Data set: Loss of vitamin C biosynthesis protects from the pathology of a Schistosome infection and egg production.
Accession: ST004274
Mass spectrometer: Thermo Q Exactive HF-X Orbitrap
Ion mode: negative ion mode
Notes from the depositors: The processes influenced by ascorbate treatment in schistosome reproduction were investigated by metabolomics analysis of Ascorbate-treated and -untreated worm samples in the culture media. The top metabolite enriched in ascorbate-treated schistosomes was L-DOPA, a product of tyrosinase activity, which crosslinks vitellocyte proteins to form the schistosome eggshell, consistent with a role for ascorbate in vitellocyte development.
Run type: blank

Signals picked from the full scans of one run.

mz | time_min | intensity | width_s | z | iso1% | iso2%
164.072 | 1.81 | 9.1e4 | 16 | - | - | -
169.834 | 1.83 | 1.3e6 | 7 | - | - | -
171.832 | 1.83 | 4.2e5 | 5 | - | - | -
242.985 | 1.83 | 8.4e4 | 17 | - | - | -
171.077 | 1.83 | 8.2e4 | 25 | - | - | -
116.972 | 1.85 | 2.1e5 | 16 | - | - | -
173.829 | 1.85 | 1.5e5 | 11 | - | - | -
220.945 | 1.85 | 1.4e5 | 13 | - | - | -
87.047 | 1.85 | 1.4e5 | 15 | - | - | -
204.971 | 1.85 | 1.3e5 | 8 | - | - | -
220.887 | 1.85 | 1.3e5 | 21 | - | - | -
246.981 | 1.85 | 1.3e5 | 21 | - | - | -
146.966 | 1.85 | 1.2e5 | 11 | - | - | -
204.913 | 1.85 | 1.0e5 | 18 | - | - | -
262.955 | 1.85 | 9.9e4 | 13 | - | - | -
286.916 | 1.85 | 9.4e4 | 8 | - | - | -
213.088 | 1.85 | 8.0e4 | 17 | - | - | -
373.045 | 1.85 | 7.9e4 | 9 | - | - | -
264.031 | 1.85 | 7.6e4 | 10 | - | - | -
156.030 | 1.85 | 7.5e4 | 17 | - | - | -
210.088 | 1.85 | 7.5e4 | 8 | - | - | -
180.952 | 1.85 | 7.3e4 | 8 | - | - | -
96.970 | 1.87 | 2.6e5 | 11 | - | - | -
266.024 | 1.87 | 2.2e5 | 13 | - | - | -
299.026 | 1.87 | 1.7e5 | 24 | - | - | -
292.047 | 1.87 | 1.3e5 | 14 | - | - | -
153.030 | 1.87 | 1.1e5 | 52 | - | - | -
262.073 | 1.87 | 1.0e5 | 14 | - | - | -
119.947 | 1.87 | 1.0e5 | 15 | - | - | -
162.077 | 1.87 | 9.7e4 | 29 | - | - | -
504.177 | 1.87 | 8.1e4 | 22 | - | - | -
97.029 | 1.87 | 7.0e4 | 18 | - | - | -
207.051 | 1.89 | 3.4e5 | 31 | - | - | -
375.031 | 1.89 | 2.4e5 | 22 | - | - | -
203.104 | 1.89 | 2.1e5 | 16 | - | - | -
109.996 | 1.89 | 1.8e5 | 10 | - | - | -
259.120 | 1.89 | 1.4e5 | 16 | - | - | -
258.146 | 1.89 | 1.3e5 | 10 | - | - | -
92.928 | 1.89 | 1.3e5 | 14 | - | - | -
293.043 | 1.89 | 9.6e4 | 14 | - | - | -
283.274 | 1.89 | 9.3e4 | 20 | - | - | -
100.986 | 1.89 | 9.1e4 | 9 | - | - | -
259.076 | 1.89 | 8.6e4 | 15 | - | - | -
209.063 | 1.89 | 8.5e4 | 19 | - | - | -
162.960 | 1.89 | 7.1e4 | 6 | - | - | -
217.119 | 1.91 | 5.1e5 | 21 | - | - | -
117.056 | 1.91 | 4.2e5 | 46 | - | - | -
130.087 | 1.91 | 2.6e5 | 24 | - | - | -
232.979 | 1.91 | 2.3e5 | 16 | - | - | -
231.135 | 1.91 | 1.7e5 | 19 | - | - | -
154.063 | 1.91 | 1.4e5 | 31 | - | - | -
229.083 | 1.91 | 1.3e5 | 11 | - | - | -
124.004 | 1.91 | 1.1e5 | 24 | - | - | -
328.151 | 1.91 | 9.8e4 | 7 | - | - | -
224.013 | 1.91 | 8.8e4 | 21 | - | - | -
168.963 | 1.91 | 7.5e4 | 9 | - | - | -
150.002 | 1.91 | 7.2e4 | 24 | - | - | -
237.092 | 1.93 | 1.2e6 | 31 | - | - | -
154.947 | 1.93 | 7.8e5 | 18 | - | - | -
176.984 | 1.93 | 7.5e5 | 15 | - | - | -
178.051 | 1.93 | 6.7e5 | 21 | 1 | 9 | -
169.017 | 1.93 | 5.2e5 | 18 | - | - | -
227.104 | 1.93 | 4.9e5 | 23 | - | - | -
184.984 | 1.93 | 4.8e5 | 65 | - | - | -
187.109 | 1.93 | 4.7e5 | 21 | 1 | 13 | -
186.974 | 1.93 | 4.7e5 | 11 | - | - | -
160.869 | 1.93 | 4.4e5 | 13 | - | - | -
248.057 | 1.93 | 4.3e5 | 13 | - | - | -
79.958 | 1.93 | 3.8e5 | 30 | - | - | -
241.119 | 1.93 | 3.7e5 | 31 | - | - | -
122.025 | 1.93 | 3.7e5 | 39 | - | - | -
147.066 | 1.93 | 3.4e5 | 9 | - | - | -
365.267 | 1.93 | 3.2e5 | 41 | - | - | -
122.022 | 1.93 | 2.7e5 | 15 | - | - | -
138.987 | 1.93 | 2.4e5 | 11 | - | - | -
419.153 | 1.93 | 2.4e5 | 21 | - | - | -
254.961 | 1.93 | 2.3e5 | 13 | - | - | -
248.080 | 1.93 | 2.3e5 | 11 | - | - | -
246.057 | 1.93 | 2.1e5 | 22 | - | - | -
218.986 | 1.93 | 2.0e5 | 22 | - | - | -
157.051 | 1.93 | 2.0e5 | 29 | - | - | -
208.009 | 1.93 | 1.9e5 | 37 | - | - | -
391.005 | 1.93 | 1.7e5 | 11 | - | - | -
105.936 | 1.93 | 1.6e5 | 18 | - | - | -
90.986 | 1.93 | 1.6e5 | 15 | - | - | -
194.940 | 1.93 | 1.6e5 | 7 | - | - | -
196.025 | 1.93 | 1.5e5 | 15 | - | - | -
140.986 | 1.93 | 1.5e5 | 48 | - | - | -
170.997 | 1.93 | 1.4e5 | 8 | - | - | -
147.030 | 1.93 | 1.4e5 | 16 | - | - | -
213.125 | 1.93 | 1.4e5 | 9 | - | - | -
130.051 | 1.93 | 1.4e5 | 53 | - | - | -
192.958 | 1.93 | 1.4e5 | 13 | - | - | -
225.008 | 1.93 | 1.3e5 | 25 | - | - | -
289.102 | 1.93 | 1.3e5 | 18 | - | - | -
208.071 | 1.93 | 1.3e5 | 13 | - | - | -
110.993 | 1.93 | 1.3e5 | 10 | - | - | -
255.241 | 1.93 | 1.3e5 | 24 | - | - | -
123.012 | 1.93 | 1.2e5 | 9 | - | - | -
329.176 | 1.93 | 1.2e5 | 26 | - | - | -
